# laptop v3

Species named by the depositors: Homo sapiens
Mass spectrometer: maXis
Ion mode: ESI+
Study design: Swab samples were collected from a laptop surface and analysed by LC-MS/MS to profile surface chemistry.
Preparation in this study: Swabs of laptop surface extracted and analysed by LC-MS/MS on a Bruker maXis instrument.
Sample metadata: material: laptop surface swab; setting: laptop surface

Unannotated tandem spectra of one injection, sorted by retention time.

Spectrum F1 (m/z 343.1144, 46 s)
104.967 11
105.034 30
106.032 17
121.059 9
134.100 10
163.074 51
164.075 10
165.062 12
169.054 9
180.042 10
181.049 9
181.083 26
183.099 100
184.098 13
184.118 10
185.104 9
193.054 10
195.096 9
205.135 10
210.975 10
211.024 9
213.074 9
218.055 10
252.122 9
261.015 11
261.139 11
282.148 9
291.038 9

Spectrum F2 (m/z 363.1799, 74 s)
123.048 37
129.019 40
151.993 36
153.003 36
163.081 42
164.083 36
167.067 100
173.064 41
181.054 44
182.094 75
183.103 43
189.015 41
190.020 41
203.062 40
205.081 69
215.050 80
229.058 50
231.034 70
243.105 43
245.049 43
249.063 44
249.154 37
250.089 51
275.105 38
288.152 42
303.189 40
343.064 39
345.087 64

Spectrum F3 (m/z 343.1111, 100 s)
59.041 7
105.035 14
140.046 8
158.121 8
163.074 10
164.076 10
165.088 12
166.099 8
180.931 9
181.081 24
182.089 7
183.099 100
184.102 14
185.107 9
188.007 10
189.091 8
203.059 9
205.064 10
208.990 10
213.106 8
241.074 9
249.113 14
263.105 9
267.288 9
269.027 8
285.095 7
298.172 9
341.186 9

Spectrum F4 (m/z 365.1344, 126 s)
98.974 8
134.036 9
157.036 9
167.069 12
177.063 11
178.049 10
179.037 10
180.037 9
183.094 8
185.082 9
185.107 9
190.080 9
193.083 11
207.060 9
221.076 10
224.101 9
230.058 10
231.118 8
234.970 9
252.154 9
269.141 11
292.010 9
301.101 13
327.133 9
349.114 9
363.164 16
363.252 23
365.136 100

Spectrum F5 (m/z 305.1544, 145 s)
94.042 24
103.054 14
103.095 14
109.059 15
116.848 13
122.038 37
123.041 13
128.072 21
137.063 100
138.059 16
139.066 15
151.031 15
152.062 14
153.072 21
160.997 13
163.114 14
165.070 15
167.074 13
169.065 14
181.069 12
182.082 19
184.101 15
199.055 13
207.048 17
215.082 14
221.056 13
285.105 16
305.155 30

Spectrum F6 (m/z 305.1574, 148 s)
80.977 9
94.041 17
104.973 10
109.069 10
109.100 10
122.035 68
123.039 14
137.001 12
137.061 100
138.064 15
139.067 9
142.096 9
152.060 47
153.068 10
154.079 12
155.106 9
158.036 12
160.992 10
165.068 26
167.069 10
174.004 11
179.114 10
181.066 31
197.062 12
213.087 13
214.091 10
241.078 9
242.107 10

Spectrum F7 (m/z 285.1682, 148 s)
80.115 15
109.079 12
109.102 13
115.051 12
123.074 12
123.118 11
137.057 14
147.045 12
147.076 12
157.020 13
159.922 14
165.126 13
171.098 13
183.053 12
183.145 11
184.147 12
199.034 13
213.031 13
221.113 18
225.110 18
239.035 13
253.081 15
265.139 13
267.160 14
283.112 21
283.150 100
283.208 18
285.167 55

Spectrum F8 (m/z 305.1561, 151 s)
72.906 8
91.059 8
94.041 24
122.036 47
123.039 13
124.048 9
134.040 10
137.060 100
138.063 16
138.086 8
149.026 9
152.060 18
153.068 31
165.077 10
165.105 9
166.075 12
169.064 10
170.099 14
181.063 12
183.078 14
196.075 8
198.078 10
212.079 8
213.092 10
280.840 8
294.857 8
303.167 8
305.158 35

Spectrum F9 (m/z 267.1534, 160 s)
91.003 17
94.960 18
103.051 19
107.052 27
109.070 21
131.091 20
137.064 23
147.074 32
147.825 17
149.093 19
170.103 18
173.132 24
177.061 19
189.063 22
204.073 18
205.118 18
207.103 27
209.081 18
209.115 31
221.052 19
223.031 18
232.156 22
239.159 20
249.112 24
257.024 18
263.986 20
265.101 28
267.155 100

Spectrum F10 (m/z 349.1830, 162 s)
97.078 5
110.035 9
123.046 5
125.059 11
126.062 5
127.040 5
128.054 5
139.039 12
147.050 4
153.056 14
154.062 16
155.033 7
155.941 5
164.039 4
166.858 5
167.031 6
170.059 7
175.129 5
181.049 6
182.069 6
185.080 28
186.086 7
189.067 4
211.073 4
218.998 5
231.133 5
333.192 4
349.183 100

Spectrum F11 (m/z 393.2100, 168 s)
86.920 8
93.076 11
95.049 7
95.063 8
101.922 8
114.902 7
135.870 7
151.037 14
158.104 8
174.033 9
174.065 7
177.058 8
180.092 7
181.072 8
183.104 8
193.016 8
204.074 7
207.071 8
209.080 20
213.083 8
234.145 7
256.142 7
305.107 7
333.203 7
348.170 7
349.169 8
376.080 8
393.210 100

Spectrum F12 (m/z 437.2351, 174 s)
56.041 5
107.052 6
121.029 6
139.041 6
157.083 6
164.049 6
167.070 7
179.003 6
182.999 6
184.998 6
189.064 6
193.093 5
201.006 5
209.077 13
225.050 6
228.156 5
229.844 5
245.193 5
250.110 7
251.083 10
251.124 12
252.127 9
253.101 5
253.138 22
265.111 6
317.657 6
401.054 6
437.235 100

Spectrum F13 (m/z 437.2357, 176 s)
95.047 8
119.048 10
120.989 8
133.069 10
135.039 8
139.038 8
141.062 9
143.049 8
146.109 10
161.059 16
163.116 9
171.040 9
181.044 10
200.035 9
203.073 9
213.134 13
221.086 8
225.111 14
226.118 8
233.069 9
235.007 9
243.071 10
251.127 12
255.131 8
267.136 10
281.139 19
417.202 10
437.237 100

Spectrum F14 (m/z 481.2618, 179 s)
122.037 5
123.041 3
137.059 17
138.063 3
151.073 4
161.061 6
167.068 4
181.048 3
190.071 3
211.074 4
222.067 5
223.073 4
225.110 4
237.092 3
239.068 4
250.068 3
251.125 4
265.084 10
265.135 4
266.089 3
267.098 3
267.157 9
281.137 4
283.154 4
285.111 4
297.114 5
298.119 4
481.262 100

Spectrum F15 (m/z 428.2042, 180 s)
86.039 6
97.993 6
98.984 7
104.106 17
111.083 6
118.985 7
124.998 38
135.080 10
142.048 6
154.126 13
166.062 16
184.074 100
185.078 8
191.069 6
197.126 7
211.069 8
211.100 6
217.072 8
221.116 6
223.114 6
227.012 7
237.163 7
245.134 7
253.124 7
267.158 27
410.188 7
425.218 7
428.201 10

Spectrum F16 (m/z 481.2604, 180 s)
121.061 4
122.034 4
131.050 5
137.059 16
165.069 6
181.051 5
183.046 4
194.072 5
209.098 4
222.067 6
225.117 7
237.096 5
254.087 4
255.114 4
257.141 5
265.089 8
266.093 6
267.101 4
267.155 13
271.097 5
281.078 4
281.131 6
283.098 5
283.153 4
285.115 5
295.142 4
297.109 10
481.259 100

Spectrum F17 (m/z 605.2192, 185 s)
126.030 12
143.091 12
161.058 16
189.053 16
190.129 14
193.090 12
207.043 14
223.096 11
249.083 14
258.080 17
265.133 23
279.134 16
293.278 12
303.111 13
305.137 23
309.169 16
312.143 13
321.122 13
323.140 18
327.172 14
341.086 13
349.163 15
351.092 16
351.215 20
363.134 18
443.172 15
590.179 13
605.226 100

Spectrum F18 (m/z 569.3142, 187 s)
119.016 3
167.031 4
181.051 6
194.114 3
205.049 7
219.072 3
249.115 3
265.100 4
265.138 4
267.157 4
269.135 3
279.120 4
281.138 3
283.151 4
297.183 3
307.143 9
309.124 4
309.164 6
323.145 12
324.141 3
325.156 3
325.196 10
339.140 4
340.171 4
341.174 3
417.186 3
441.476 3
569.314 100

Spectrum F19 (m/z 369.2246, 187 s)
107.082 8
109.046 5
123.046 6
145.066 5
157.050 6
157.085 7
161.055 6
161.087 6
167.116 6
173.066 5
180.108 7
194.081 5
207.125 5
208.168 5
212.007 6
214.067 6
216.949 8
219.140 5
221.057 5
254.109 6
271.151 7
309.185 7
337.148 6
349.211 8
351.217 12
367.168 18
367.204 27
369.226 100

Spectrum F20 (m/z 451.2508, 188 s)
110.046 6
119.051 5
121.064 5
133.037 5
140.045 7
152.059 5
153.056 12
155.072 8
167.072 20
173.999 5
181.048 33
184.066 5
209.118 7
233.045 5
241.081 5
251.132 6
265.140 13
267.153 13
268.160 6
279.081 5
280.125 5
283.161 6
289.103 5
296.081 5
309.128 5
329.096 6
350.269 5
451.251 100

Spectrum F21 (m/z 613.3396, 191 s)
137.060 9
181.051 11
182.058 6
189.137 3
209.078 4
211.074 3
267.156 7
268.162 4
283.155 5
297.127 3
309.106 4
312.191 4
327.149 3
339.162 3
350.158 4
351.176 6
351.212 5
353.190 7
354.210 4
355.165 3
355.210 4
367.168 3
367.211 7
369.222 19
370.232 3
371.213 3
433.954 4
613.340 100

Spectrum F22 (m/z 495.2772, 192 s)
123.045 10
125.056 5
126.048 5
140.047 11
151.039 9
153.052 6
155.067 8
181.049 30
197.068 6
199.055 10
205.084 5
211.067 10
211.073 6
231.747 5
245.077 5
249.143 7
251.129 9
265.106 8
267.157 90
268.161 16
283.094 5
311.048 5
335.142 6
343.095 6
354.188 5
475.001 5
477.240 5
495.276 100

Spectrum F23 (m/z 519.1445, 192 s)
120.079 13
131.087 14
137.054 27
140.043 14
147.079 13
179.005 14
180.103 15
181.048 36
186.054 16
236.078 14
251.102 14
265.096 15
267.159 100
275.083 16
277.093 13
277.150 21
279.121 30
279.160 20
280.114 15
293.861 14
299.092 14
305.123 14
306.166 14
320.146 14
333.163 18
338.125 16
357.196 14
519.147 26

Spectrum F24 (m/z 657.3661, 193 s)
147.023 3
151.035 6
167.069 5
181.049 19
183.150 3
185.106 5
196.073 3
209.093 3
211.080 3
218.026 3
219.122 3
263.119 4
267.098 4
267.158 6
267.234 3
268.154 6
276.085 4
285.132 3
310.115 3
311.094 3
331.112 3
341.185 5
345.135 4
349.168 4
369.223 5
370.228 5
499.181 5
657.367 100

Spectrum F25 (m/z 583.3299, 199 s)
123.041 10
167.074 8
173.059 10
181.047 13
184.068 6
189.067 8
203.066 7
209.113 6
227.058 7
234.087 8
244.039 9
261.039 8
281.136 6
285.131 31
303.126 7
309.169 7
319.070 11
319.109 7
321.057 9
321.132 23
323.145 25
323.182 12
324.187 10
325.133 8
325.161 7
325.200 12
351.176 7
583.331 100

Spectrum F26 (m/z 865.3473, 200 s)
71.897 2
181.051 8
185.042 3
185.106 2
195.108 3
201.005 3
227.139 2
243.236 2
283.148 3
285.130 52
286.131 11
287.128 2
288.085 3
323.121 4
437.271 2
440.146 4
441.150 6
441.201 2
453.249 3
483.261 3
547.166 3
574.217 2
603.203 100
604.206 38
605.206 15
606.194 2
606.212 2
706.360 2

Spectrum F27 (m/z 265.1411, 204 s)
46.030 20
105.065 22
108.079 21
115.055 49
117.070 29
121.067 50
123.078 20
125.057 21
132.058 33
136.074 21
145.099 29
147.080 34
149.096 28
149.126 20
153.066 20
153.086 25
156.059 21
156.097 24
165.095 25
171.065 23
173.060 40
173.098 58
190.062 28
191.067 20
191.107 40
203.005 22
209.118 45
265.140 100

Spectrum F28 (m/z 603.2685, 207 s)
153.021 12
153.088 5
155.070 5
171.031 9
191.033 7
209.049 36
210.051 6
227.059 100
228.063 19
231.048 7
245.070 63
246.072 8
258.083 5
263.078 16
264.081 5
283.147 5
304.194 6
307.154 16
321.165 5
323.150 5
351.133 5
351.178 8
353.104 6
365.193 6
375.107 5
415.164 71
416.167 24
417.165 6

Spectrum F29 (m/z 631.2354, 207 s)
123.078 8
135.076 7
137.061 8
151.037 18
163.040 7
165.057 7
177.053 9
181.048 22
203.069 7
209.078 17
227.062 10
237.083 8
255.170 8
297.112 8
307.152 17
310.076 8
321.166 11
325.197 15
335.099 8
335.184 13
347.142 7
351.177 23
351.202 12
356.131 8
373.209 10
418.198 8
499.201 8
631.233 100

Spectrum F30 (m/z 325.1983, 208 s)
84.031 11
107.051 16
120.090 15
121.063 10
126.041 10
151.086 10
165.087 10
166.073 15
167.080 10
174.148 11
193.010 11
196.069 10
199.077 11
202.096 10
205.122 14
206.076 17
218.063 11
221.078 10
222.149 12
234.105 12
250.222 13
265.145 13
279.145 14
283.117 15
321.963 11
323.138 14
323.183 22
325.197 100

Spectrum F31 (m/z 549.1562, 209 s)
107.049 16
119.052 10
137.057 13
139.115 10
145.069 11
147.083 11
152.987 10
172.073 14
177.054 16
181.050 20
182.102 11
191.026 11
191.166 10
193.116 12
263.127 19
267.155 15
268.166 11
293.145 12
307.149 59
321.172 16
323.076 11
323.183 16
339.182 14
365.067 12
366.145 11
419.213 11
547.180 21
549.153 100

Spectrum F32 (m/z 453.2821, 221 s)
149.061 3
170.079 3
172.017 3
185.139 4
191.084 3
192.152 3
199.086 3
219.099 4
225.106 4
249.144 4
251.129 4
251.154 3
253.118 4
260.097 4
269.122 4
271.073 3
279.127 3
335.142 5
335.179 3
353.216 3
365.174 4
375.214 4
433.247 7
435.274 18
436.261 3
450.219 4
451.265 44
453.281 100

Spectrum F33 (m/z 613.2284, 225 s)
107.049 35
133.067 17
153.055 21
167.071 100
168.076 19
173.060 37
175.071 15
181.048 22
184.077 24
191.078 18
233.084 16
265.141 18
283.167 16
297.077 16
328.123 21
335.101 18
339.113 17
347.182 18
349.198 21
351.212 31
357.128 18
385.126 16
387.141 34
417.153 32
473.179 20
485.216 22
551.325 16
611.342 31

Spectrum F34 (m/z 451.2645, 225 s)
125.063 7
133.041 5
181.040 7
201.007 6
209.081 6
223.019 5
223.099 6
235.137 8
249.149 13
250.145 5
251.127 7
265.137 6
267.154 10
274.123 5
295.156 7
335.144 6
351.167 7
365.232 7
377.234 5
393.223 8
433.253 14
434.252 6
435.272 21
435.309 7
436.271 6
449.226 20
449.254 15
451.265 100

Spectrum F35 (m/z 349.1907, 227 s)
95.055 44
99.049 46
105.069 75
117.936 45
122.033 49
144.060 90
145.083 53
145.101 49
149.094 46
153.091 67
157.030 53
157.068 49
159.077 68
164.067 78
173.063 74
181.046 45
181.063 61
185.063 46
205.080 71
214.097 49
235.278 45
241.196 53
289.071 46
305.164 68
305.232 46
331.191 96
333.199 70
347.181 100

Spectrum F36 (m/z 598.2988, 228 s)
98.983 5
107.048 5
119.051 4
121.066 5
123.044 4
124.999 15
125.101 3
131.048 5
147.078 4
149.063 5
151.038 4
159.083 6
161.055 4
167.068 12
167.099 6
168.071 5
171.080 5
173.055 5
184.073 100
185.078 6
189.123 4
191.106 4
277.093 4
297.115 5
308.162 5
595.336 5
596.352 5
598.300 6

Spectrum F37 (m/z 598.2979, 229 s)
95.047 13
125.001 18
131.051 10
151.038 12
157.064 11
161.055 12
167.068 23
177.092 12
181.049 12
184.073 100
187.111 13
191.067 11
193.082 11
201.094 11
207.068 12
231.055 12
242.055 11
249.157 15
265.132 14
267.158 13
289.145 12
289.176 14
309.114 10
399.222 10
560.293 14
595.344 23
596.349 13
598.304 13

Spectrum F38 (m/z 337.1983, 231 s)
86.975 12
88.092 13
91.052 12
105.073 14
109.061 16
119.082 12
123.076 13
131.048 12
132.093 13
133.101 12
147.120 11
155.081 24
155.103 12
160.087 12
167.084 15
172.056 11
177.100 13
182.167 13
191.108 12
192.986 12
195.098 11
202.088 13
221.043 12
232.975 12
266.158 11
317.201 19
335.186 29
337.198 100

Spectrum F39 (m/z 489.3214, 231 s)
91.053 48
105.068 40
119.086 46
135.081 100
135.111 40
145.104 69
147.080 44
157.102 36
159.118 63
161.097 76
163.112 44
171.113 59
172.088 42
173.130 85
175.113 59
176.120 38
191.137 43
201.128 57
203.140 60
237.158 39
245.143 39
263.095 39
265.134 39
395.265 40
423.293 75
441.293 38
453.304 61
475.264 45

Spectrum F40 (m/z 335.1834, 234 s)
82.026 16
95.084 18
105.071 27
115.053 25
117.067 25
121.062 14
122.033 13
145.036 14
147.045 13
149.061 16
153.049 17
155.085 14
159.045 15
166.086 14
167.002 13
167.072 15
178.060 13
190.008 15
193.083 13
194.117 13
196.126 13
197.121 14
205.016 13
229.055 22
253.175 13
318.090 14
333.172 22
335.182 100

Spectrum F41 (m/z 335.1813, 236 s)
90.930 8
97.064 8
108.083 8
109.061 8
123.045 12
123.083 8
129.070 9
131.086 9
132.086 10
134.086 8
149.092 12
153.091 7
164.115 7
167.069 14
169.105 9
182.070 7
199.144 8
207.139 8
209.081 9
221.078 8
227.849 9
231.018 7
289.754 8
295.902 8
320.210 7
333.168 18
333.215 8
335.182 100

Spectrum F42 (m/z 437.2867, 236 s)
57.908 6
91.056 6
121.099 8
137.062 7
145.104 5
147.078 6
159.084 5
161.083 6
168.093 6
178.056 5
181.045 7
185.090 7
212.108 5
213.126 7
249.108 8
263.120 9
297.125 5
349.206 6
377.229 6
378.232 7
417.212 6
419.238 8
419.276 14
421.188 5
434.228 7
435.235 47
435.269 27
437.283 100

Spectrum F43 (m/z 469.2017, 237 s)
71.912 18
107.085 18
108.033 16
108.087 14
111.081 15
119.059 17
139.037 15
151.035 18
189.084 24
203.054 16
203.107 14
207.098 22
209.077 24
219.104 16
225.076 21
241.135 14
264.073 15
267.116 15
271.167 16
295.149 22
311.088 16
315.103 19
349.218 16
422.217 15
453.202 16
467.202 20
467.252 38
469.207 100

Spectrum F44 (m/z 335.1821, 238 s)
74.061 7
103.055 7
107.082 7
108.025 8
108.058 8
115.057 10
118.875 7
119.088 11
120.096 7
131.034 7
133.066 7
137.071 7
141.067 18
147.042 7
159.083 7
165.090 7
167.068 7
172.079 7
181.086 8
193.102 7
194.134 8
243.154 8
277.174 10
289.177 7
316.170 9
318.246 7
333.158 7
335.182 100

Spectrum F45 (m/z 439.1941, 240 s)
64.071 9
88.104 7
95.088 7
104.108 7
109.065 10
132.953 7
135.080 7
157.105 8
173.066 12
179.109 7
199.074 7
209.077 10
215.031 7
235.055 13
249.157 10
266.096 8
285.999 7
301.099 9
309.211 7
379.212 10
379.283 8
419.229 9
419.271 16
421.224 8
431.708 8
436.272 13
437.284 100
439.197 42

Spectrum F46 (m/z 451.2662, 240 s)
56.062 6
105.067 7
110.068 7
123.043 8
135.082 6
149.091 7
153.059 9
155.108 8
161.087 6
175.112 8
184.083 7
221.119 7
223.122 8
227.129 11
235.092 7
245.141 8
251.120 7
333.165 9
335.184 7
336.186 9
393.227 9
433.219 6
433.255 21
433.297 7
434.265 11
448.238 6
449.249 37
451.265 100

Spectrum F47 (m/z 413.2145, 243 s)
95.086 10
107.086 20
119.087 22
123.080 11
125.096 14
126.059 10
131.090 16
135.044 10
147.046 14
149.090 11
149.107 11
151.038 28
153.054 11
158.046 10
159.121 10
165.016 10
167.072 15
176.984 10
207.130 11
209.129 15
211.148 11
227.131 10
237.109 17
350.139 11
410.248 10
411.205 18
411.263 14
413.214 100

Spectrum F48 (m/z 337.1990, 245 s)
91.058 17
95.084 12
106.025 13
112.080 13
115.057 17
120.079 24
123.014 12
123.078 11
133.029 11
133.101 11
145.067 11
145.099 15
155.081 11
157.102 14
167.077 14
168.140 12
179.072 12
192.069 11
193.019 13
207.077 11
232.114 11
238.071 11
247.133 12
255.096 14
265.089 12
322.114 15
335.184 18
337.198 100

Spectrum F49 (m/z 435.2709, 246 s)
95.053 4
95.079 3
107.080 4
107.994 4
119.083 5
167.070 4
177.050 4
199.082 4
201.114 3
207.131 4
209.085 4
249.144 4
251.119 7
317.173 5
319.149 4
335.181 9
336.186 6
347.223 4
363.210 4
365.129 4
377.227 7
379.206 4
397.225 6
417.259 8
419.266 6
433.212 8
433.252 10
435.270 100

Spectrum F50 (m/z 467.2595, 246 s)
133.060 26
163.134 23
187.081 22
196.112 20
207.101 20
209.142 21
233.113 25
247.138 28
251.123 100
251.155 38
252.133 30
254.059 19
265.136 29
277.141 20
279.149 25
285.156 19
288.196 23
291.159 24
293.134 27
294.134 23
307.152 23
331.076 20
346.216 21
397.168 19
409.240 22
448.297 28
465.254 94
467.265 61

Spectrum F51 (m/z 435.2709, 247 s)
91.056 3
125.073 3
127.108 3
131.086 3
133.061 4
135.041 5
147.047 3
147.105 3
153.056 3
181.047 3
202.099 3
229.092 3
245.138 3
251.123 8
254.899 3
267.061 3
335.186 6
346.214 3
347.215 5
377.197 3
377.234 8
378.234 4
391.203 3
405.190 3
417.265 7
419.274 3
433.254 13
435.270 100
